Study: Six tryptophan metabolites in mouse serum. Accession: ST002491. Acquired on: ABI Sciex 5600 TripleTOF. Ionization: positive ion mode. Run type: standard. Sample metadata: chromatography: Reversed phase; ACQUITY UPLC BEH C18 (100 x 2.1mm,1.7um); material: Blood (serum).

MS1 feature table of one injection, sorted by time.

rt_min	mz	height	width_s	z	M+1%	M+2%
13.58	788.597	1.8e3	31	-	-	-
13.58	762.579	1.7e3	40	-	-	-
13.62	746.567	7.8e3	64	-	-	-
13.62	772.551	4.9e3	38	1	51	-
13.62	934.528	4.1e3	36	-	-	-
13.62	636.388	3.1e3	26	1	39	-
13.62	966.521	2.4e3	33	-	-	-
13.62	793.558	1.9e3	55	2	89	-
13.62	546.353	1.9e3	71	-	-	-
13.66	812.540	4.9e3	38	1	52	-
13.66	717.526	2.1e3	71	-	-	-
13.66	738.504	2.1e3	19	-	-	-
13.66	789.548	2.1e3	40	-	-	-
13.66	781.072	1.9e3	45	-	-	-
13.66	815.551	1.7e3	19	-	-	-
13.66	662.401	1.6e3	21	-	-	-
13.66	420.251	1.6e3	119	-	-	-
13.66	812.039	1.5e3	26	-	-	-
13.70	822.554	5.5e3	131	-	-	-
13.70	580.360	3.3e3	21	-	-	-
13.70	826.535	1.6e3	57	-	-	-
13.74	369.352	4.8e4	164	-	-	-
13.74	790.558	1.7e4	48	1	48	-
13.74	744.553	1.0e4	76	1	52	-
13.74	792.577	9.6e3	38	1	51	45
13.74	770.569	5.5e3	135	-	-	-
13.74	750.543	4.9e3	93	-	-	-
13.74	774.559	4.2e3	69	-	-	-
13.74	747.573	3.4e3	71	1	42	-
13.74	740.431	3.3e3	14	-	-	-
13.74	824.573	3.2e3	67	-	-	-
13.74	796.571	2.9e3	17	-	-	-
13.74	935.533	2.4e3	71	-	-	-
13.74	782.081	2.0e3	19	-	-	-
13.74	783.056	1.6e3	17	-	-	-
13.74	769.562	1.5e3	19	-	-	-
13.74	767.540	1.5e3	86	-	-	-
13.78	782.570	4.0e5	78	-	-	-
13.78	783.573	3.7e5	45	1	56	24
13.78	858.598	2.9e3	57	-	-	-
13.78	704.414	1.8e3	33	-	-	-
13.78	842.584	1.8e3	95	-	-	-
13.78	421.254	1.6e3	43	-	-	-
13.78	875.581	1.6e3	59	-	-	-
13.78	810.530	1.6e3	40	-	-	-
13.82	804.552	5.3e4	112	1	45	-
13.82	872.548	3.4e3	43	1	64	-
13.82	798.562	3.4e3	78	-	-	-
13.82	398.228	3.3e3	12	-	-	-
13.82	650.403	2.8e3	21	-	-	-
13.82	820.525	2.5e3	33	-	-	-
13.82	780.087	2.2e3	14	-	-	-
13.82	801.581	2.1e3	90	-	-	-
13.82	361.167	2.0e3	105	-	-	-
13.82	815.568	1.9e3	17	-	-	-
13.82	862.504	1.8e3	31	1	86	-
13.82	896.558	1.8e3	19	-	-	-
13.82	193.159	1.6e3	10	-	-	-
13.82	718.431	1.5e3	45	-	-	-
13.82	402.773	1.5e3	121	-	-	-
13.86	716.523	2.9e3	100	-	-	-
13.86	412.270	1.8e3	26	-	-	-
13.86	880.555	1.8e3	26	-	-	-
13.86	523.359	1.7e3	57	-	-	-
13.86	864.520	1.5e3	71	-	-	-
13.90	676.418	3.9e3	24	1	41	-
13.90	771.573	2.9e3	86	-	-	-
13.90	766.541	2.9e3	59	-	-	-
13.90	835.600	2.6e3	95	-	-	-
13.90	751.546	2.4e3	83	1	61	-
13.90	967.511	2.1e3	17	-	-	-
13.90	852.600	1.7e3	38	-	-	-
13.94	816.569	3.4e3	128	1	52	-
13.94	594.377	2.5e3	19	-	-	-
13.94	849.565	2.0e3	78	-	-	-
13.94	936.542	1.8e3	52	-	-	-
13.94	797.533	1.6e3	81	-	-	-
13.94	756.150	1.6e3	33	-	-	-
13.98	749.531	3.3e3	90	-	-	-
13.98	840.573	3.1e3	157	1	69	-
13.98	606.376	2.1e3	33	-	-	-
13.98	916.519	1.9e3	17	-	-	-
13.98	845.534	1.7e3	33	-	-	-
13.98	764.554	1.5e3	38	-	-	-
14.02	756.554	9.7e4	69	1	50	-
14.02	792.584	6.7e3	17	-	-	-
14.02	846.541	3.2e3	21	1	74	-
14.02	796.584	2.7e3	14	-	-	-
14.02	776.573	2.6e3	33	1	74	-
14.02	873.558	1.6e3	43	-	-	-
14.02	403.779	1.6e3	133	-	-	-
14.02	768.461	1.6e3	24	-	-	-
14.06	874.575	3.7e3	97	-	-	-
14.06	419.750	2.7e3	121	-	-	-
14.06	902.537	2.4e3	90	-	-	-
14.06	480.309	1.7e3	45	-	-	-
14.06	764.524	1.5e3	17	-	-	-
14.10	636.388	6.3e3	12	1	35	20
14.10	780.073	2.3e3	33	-	-	-
14.10	775.567	2.0e3	21	-	-	-
14.10	892.591	2.0e3	48	-	-	-
14.10	799.568	1.7e3	52	-	-	-
14.10	718.462	1.5e3	45	-	-	-
14.10	852.554	1.5e3	21	-	-	-
14.14	778.536	1.6e4	64	1	49	-
14.14	658.370	2.7e3	7	-	-	-
14.14	476.311	2.1e3	62	-	-	-
14.14	776.561	2.0e3	14	-	-	-
14.14	742.543	1.9e3	26	-	-	-
14.14	826.540	1.8e3	93	-	-	-
14.14	798.538	1.5e3	12	-	-	-
14.18	365.136	3.7e3	12	-	-	-
14.18	410.763	3.6e3	128	2	68	-
14.18	780.085	2.4e3	19	-	-	-
14.18	654.432	2.1e3	24	1	61	-
14.18	412.276	1.9e3	24	-	-	-
14.18	827.542	1.7e3	19	-	-	-
14.18	811.536	1.5e3	100	-	-	-
14.22	580.361	5.3e3	12	1	33	-
14.22	420.753	2.6e3	138	-	-	-
14.22	820.534	1.8e3	52	1	75	-
14.26	355.224	8.4e3	7	-	-	-
14.26	826.553	2.6e3	12	-	-	-
14.26	620.392	2.0e3	21	-	-	-
14.30	854.568	9.6e3	81	1	48	-
14.30	650.402	3.6e3	10	-	-	-
14.30	872.542	2.5e3	45	-	-	-
14.30	864.569	2.4e3	26	-	-	-
14.30	857.584	2.1e3	48	-	-	-
14.30	900.521	1.6e3	95	-	-	-
14.34	848.568	3.2e3	33	-	-	-
14.34	624.386	1.8e3	17	-	-	-
14.34	836.605	1.6e3	43	-	-	-
14.34	754.451	1.6e3	40	-	-	-
14.38	335.126	2.0e4	12	-	-	-
14.38	313.144	9.5e3	7	-	-	-
14.38	149.024	2.0e3	10	-	-	-
14.38	650.436	1.6e3	31	-	-	-
14.38	716.450	1.6e3	17	-	-	-
14.41	798.561	2.6e3	93	-	-	-
14.41	313.234	1.7e3	10	-	-	-
14.41	528.409	1.5e3	10	-	-	-
14.45	399.251	6.1e4	10	1	19	-
14.45	872.553	3.1e3	48	-	-	-
14.45	892.543	1.7e3	19	1	48	-
14.49	676.419	4.0e3	14	1	54	-
14.49	701.559	2.1e3	40	1	56	-
14.49	802.542	1.9e3	102	-	-	-
14.49	876.539	1.9e3	31	-	-	-
14.49	690.433	1.6e3	26	1	50	-
14.61	606.376	3.0e3	10	1	36	-
14.65	469.187	3.6e3	7	-	-	-
14.69	856.579	3.1e3	109	-	-	-
14.69	742.569	3.0e3	26	-	-	-
14.69	504.345	2.4e3	145	-	-	-
14.69	650.438	1.9e3	12	-	-	-
14.69	371.102	1.7e3	12	-	-	-
14.77	678.433	2.0e3	93	-	-	-
14.81	864.570	2.4e3	29	-	-	-
14.89	776.574	2.1e3	86	-	-	-
14.93	866.578	2.0e3	90	-	-	-
14.97	664.419	2.4e3	81	-	-	-
14.97	650.438	2.0e3	14	1	37	-
14.97	662.440	2.0e3	12	-	-	-
14.97	825.569	1.5e3	29	-	-	-
15.09	889.544	1.5e3	14	-	-	-
15.13	284.295	3.3e3	17	-	-	-
15.13	862.519	1.5e3	17	-	-	-
15.17	731.604	2.6e3	131	-	-	-
15.17	608.392	2.3e3	78	-	-	-
15.17	752.522	2.3e3	62	-	-	-
15.17	751.562	1.8e3	33	-	-	-
15.21	886.516	1.9e3	26	1	53	48
15.21	622.408	1.9e3	45	-	-	-
15.21	717.563	1.7e3	40	-	-	-
15.25	730.539	1.1e4	62	1	49	-
15.25	772.550	4.0e3	57	1	44	-
15.25	716.449	2.0e3	17	-	-	-
15.25	839.557	1.5e3	21	-	-	-
15.29	896.542	2.0e3	33	-	-	-
15.29	743.543	1.9e3	52	-	-	-
15.29	903.544	1.6e3	17	-	-	-
15.33	792.568	1.1e4	74	-	-	-
15.33	729.591	4.2e3	62	-	-	-
15.33	903.536	1.6e3	26	-	-	-
15.40	845.536	1.7e3	81	-	-	-
15.44	766.572	6.0e3	178	1	54	-
15.48	830.564	1.6e4	216	-	-	-
15.48	888.525	2.2e3	17	-	-	-
15.48	730.593	2.1e3	76	-	-	-
15.48	880.552	1.9e3	31	-	-	-
15.48	890.522	1.7e3	59	-	-	-
15.48	356.294	1.5e3	62	-	-	-
15.52	423.768	3.0e3	119	-	-	-
15.52	796.579	2.7e3	29	-	-	-
15.52	813.544	2.5e3	64	-	-	-
15.52	872.555	2.2e3	24	-	-	-
15.52	820.529	1.9e3	12	-	-	-
15.52	928.470	1.5e3	17	-	-	-
15.56	704.451	2.8e3	67	-	-	-
15.56	887.516	1.9e3	26	-	-	-
15.56	429.374	1.9e3	64	-	-	-
15.56	888.559	1.7e3	81	-	-	-
15.60	524.371	4.1e3	17	-	-	-
15.60	742.577	3.0e3	43	1	47	-
15.60	815.545	2.1e3	33	-	-	-
15.60	830.061	1.5e3	29	-	-	-
15.64	433.752	1.8e3	81	-	-	-
15.72	810.591	1.6e4	219	-	-	-
15.72	720.550	1.8e3	19	1	59	-
15.72	788.548	1.7e3	78	-	-	-
15.72	430.377	1.5e3	50	-	-	-
15.76	742.540	4.8e3	67	-	-	-
15.76	835.035	3.6e3	21	-	-	-
15.76	896.537	3.4e3	21	-	-	-
15.76	776.563	2.4e3	21	-	-	-
15.76	772.579	2.1e3	17	-	-	-
15.76	890.538	1.7e3	14	-	-	-
15.76	815.053	1.5e3	26	-	-	-
15.80	716.557	2.7e3	52	-	-	-
15.80	650.438	2.5e3	14	-	-	-
15.80	962.561	2.4e3	19	-	-	-
15.80	662.439	2.2e3	12	-	-	-
15.80	391.284	2.1e3	36	-	-	-
15.80	872.543	2.0e3	21	-	-	-
15.80	869.533	1.9e3	102	-	-	-
15.80	876.597	1.9e3	59	-	-	-
15.80	892.533	1.5e3	105	-	-	-
15.84	809.586	5.0e4	204	-	-	-
15.84	793.559	4.7e3	26	-	-	-
15.84	764.560	3.3e3	36	-	-	-
15.84	794.589	2.6e3	17	-	-	-
15.84	876.512	2.0e3	19	-	-	-
15.84	678.439	1.8e3	45	-	-	-
15.84	718.463	1.5e3	14	-	-	-
15.88	792.567	1.2e4	31	-	-	-
15.88	473.346	2.4e3	10	-	-	-
15.88	850.597	2.4e3	21	-	-	-
15.88	430.250	1.7e3	57	-	-	-
15.88	819.065	1.6e3	59	-	-	-
15.88	875.555	1.6e3	21	-	-	-
15.92	829.555	3.0e4	119	-	-	-
15.92	424.364	2.7e3	14	-	-	-
15.92	865.560	1.8e3	26	-	-	-
15.92	783.638	1.5e3	36	-	-	-
15.96	826.549	3.3e3	48	-	-	-
15.96	878.541	3.2e3	29	-	-	-
15.96	429.320	3.0e3	14	-	-	-
15.96	411.770	2.4e3	178	-	-	-
15.96	904.546	2.3e3	21	-	-	-
15.96	795.573	2.2e3	52	-	-	-
15.96	827.596	2.2e3	17	-	-	-
15.96	468.391	1.8e3	14	-	-	-
15.96	773.551	1.7e3	19	-	-	-
16.00	740.523	4.5e3	128	-	-	-
16.00	848.555	4.3e3	24	-	-	-
16.00	841.570	2.3e3	14	-	-	-
16.00	837.039	1.9e3	38	-	-	-
16.00	380.338	1.8e3	19	-	-	-
16.00	634.407	1.7e3	31	-	-	-
16.00	834.049	1.6e3	12	-	-	-
16.00	886.527	1.6e3	33	-	-	-
16.00	664.419	1.6e3	21	-	-	-
16.04	806.065	2.9e3	24	-	-	-
16.04	122.096	2.1e3	309	-	-	-
16.04	743.567	1.7e3	19	-	-	-
16.04	778.548	1.7e3	17	-	-	-
16.08	808.580	2.1e5	126	-	-	-
16.08	798.569	3.8e3	14	-	-	-
16.08	835.535	3.7e3	69	-	-	-
16.08	766.540	3.5e3	38	-	-	-
16.08	744.559	2.9e3	21	-	-	-
16.08	866.551	1.8e3	24	-	-	-
16.08	717.570	1.5e3	29	-	-	-
16.08	898.501	1.5e3	10	-	-	-
16.12	432.250	3.6e3	67	-	-	-
16.12	824.543	2.6e3	19	-	-	-
16.12	849.562	2.5e3	17	-	-	-
16.12	913.522	2.1e3	19	-	-	-
16.12	823.036	2.0e3	33	-	-	-
16.12	838.555	2.0e3	88	-	-	-
16.12	845.524	1.8e3	17	-	-	-
16.12	890.521	1.7e3	21	-	-	-
16.12	928.479	1.6e3	29	-	-	-
16.16	806.675	2.3e3	21	-	-	-
16.16	776.572	2.2e3	17	-	-	-
16.16	916.591	2.1e3	24	-	-	-
16.16	770.594	1.9e3	50	-	-	-
16.16	399.266	1.7e3	17	-	-	-
16.20	768.589	1.3e4	138	-	-	-
16.20	423.264	5.1e3	109	1	37	-
16.20	817.561	4.3e3	95	-	-	-
16.20	815.559	2.9e3	21	-	-	-
16.20	839.570	2.6e3	17	-	-	-
16.20	870.546	2.3e3	102	1	65	-
16.20	742.572	2.3e3	17	-	-	-
16.20	852.596	1.7e3	14	-	-	-
16.20	909.498	1.7e3	40	-	-	-
16.24	828.552	5.5e4	121	-	-	-
16.24	822.559	7.2e3	69	-	-	-
16.24	414.773	3.4e3	109	-	-	-
16.24	802.592	2.9e3	26	1	44	-
16.24	829.049	2.8e3	14	-	-	-
16.24	825.034	2.8e3	36	2	130	-
16.24	850.585	2.7e3	38	-	-	-
16.24	387.162	2.6e3	31	-	-	-
16.24	782.077	2.3e3	14	-	-	-
16.24	583.349	1.6e3	26	-	-	-
16.24	805.012	1.5e3	19	-	-	-
16.28	807.573	5.1e5	86	-	-	-
16.28	774.546	3.4e3	17	-	-	-
16.28	805.004	3.4e3	14	-	-	-
16.28	837.549	2.6e3	17	-	-	-
16.28	502.330	2.6e3	19	-	-	-
16.28	797.587	1.9e3	24	-	-	-
16.28	827.052	1.7e3	67	-	-	-
16.32	767.547	4.3e3	17	-	-	-
16.32	433.251	3.1e3	64	-	-	-
16.32	398.761	2.8e3	21	-	-	-
16.32	741.523	2.5e3	36	-	-	-
16.32	864.560	2.3e3	14	-	-	-
16.32	720.557	2.3e3	59	-	-	-
16.32	391.280	1.9e3	14	-	-	-
16.32	385.292	1.8e3	7	-	-	-
16.32	892.587	1.7e3	29	-	-	-
16.32	872.532	1.6e3	19	-	-	-
16.32	397.183	1.6e3	33	-	-	-
16.32	412.268	1.5e3	12	-	-	-
16.32	874.550	1.5e3	17	-	-	-
16.36	896.543	2.9e3	31	-	-	-
16.36	856.579	2.4e3	10	-	-	-
16.39	823.547	5.7e3	45	-	-	-
16.39	836.038	3.5e3	43	-	-	-
16.39	796.584	3.2e3	55	-	-	-
16.39	743.580	2.9e3	14	-	-	-
16.39	803.986	2.6e3	19	-	-	-
16.39	846.596	2.2e3	19	-	-	-
16.39	827.551	1.9e3	14	-	-	-
16.43	806.570	6.8e5	107	-	-	-
16.43	422.762	9.1e3	105	-	-	-
16.43	804.005	4.6e3	26	-	-	-
16.43	825.552	4.4e3	10	2	76	-
16.43	844.530	3.7e3	64	1	64	-
16.43	432.252	3.5e3	64	-	-	-
16.43	385.167	3.4e3	105	-	-	-
16.43	842.591	2.4e3	17	-	-	-
16.43	430.748	2.3e3	64	2	80	-
16.47	432.749	4.6e3	121	-	-	-
16.47	846.545	3.1e3	147	-	-	-
16.47	811.037	2.8e3	17	-	-	-
16.47	908.497	2.7e3	67	-	-	-
16.47	824.038	2.3e3	69	-	-	-
16.47	860.526	2.0e3	24	-	-	-
16.47	849.546	1.8e3	26	-	-	-
16.51	818.059	4.1e3	95	-	-	-
16.51	792.550	2.9e3	21	-	-	-
16.51	415.776	2.5e3	90	-	-	-
16.51	783.077	2.1e3	19	-	-	-
16.51	809.522	1.8e3	21	-	-	-
16.51	779.540	1.8e3	17	-	-	-
16.51	929.478	1.6e3	24	-	-	-
16.51	419.746	1.5e3	19	-	-	-
16.55	800.581	4.7e3	17	-	-	-
16.55	823.564	3.8e3	19	-	-	-
16.55	804.050	1.5e3	14	-	-	-
16.59	792.586	1.1e4	114	-	-	-
16.59	772.545	4.2e3	24	-	-	-
16.59	816.572	3.8e3	29	1	60	-
16.59	848.566	3.1e3	26	-	-	-
16.59	746.576	2.6e3	48	1	67	-
16.59	407.746	2.2e3	29	-	-	-
16.59	896.562	2.2e3	78	-	-	-
16.59	880.551	2.1e3	36	-	-	-
16.59	799.558	2.0e3	38	-	-	-
16.59	930.571	1.9e3	59	-	-	-
16.59	890.522	1.5e3	19	-	-	-
16.59	421.255	1.5e3	33	-	-	-
16.63	794.573	3.1e3	17	-	-	-
16.63	415.779	2.7e3	7	-	-	-
16.63	827.604	1.7e3	14	-	-	-
16.63	819.067	1.7e3	31	-	-	-
16.63	875.568	1.5e3	24	-	-	-
16.67	790.561	1.8e4	138	-	-	-
16.67	431.749	6.2e3	109	-	-	-
16.67	803.995	4.0e3	21	1	45	-
16.67	846.555	3.4e3	29	-	-	-
16.67	836.027	3.0e3	52	-	-	-
16.67	415.276	2.4e3	102	-	-	-
16.67	775.572	2.3e3	36	-	-	-
16.67	836.547	1.7e3	21	-	-	-
16.71	834.532	4.1e3	69	-	-	-
16.71	812.541	3.9e3	36	-	-	-
16.71	806.058	2.6e3	21	-	-	-
16.71	807.066	2.2e3	24	-	-	-
16.71	826.553	2.2e3	29	-	-	-
16.71	870.541	2.2e3	31	-	-	-
16.71	403.782	1.9e3	88	-	-	-
16.71	860.543	1.8e3	26	-	-	-
16.75	772.551	5.9e3	24	1	50	-
16.75	814.555	4.4e3	21	-	-	-
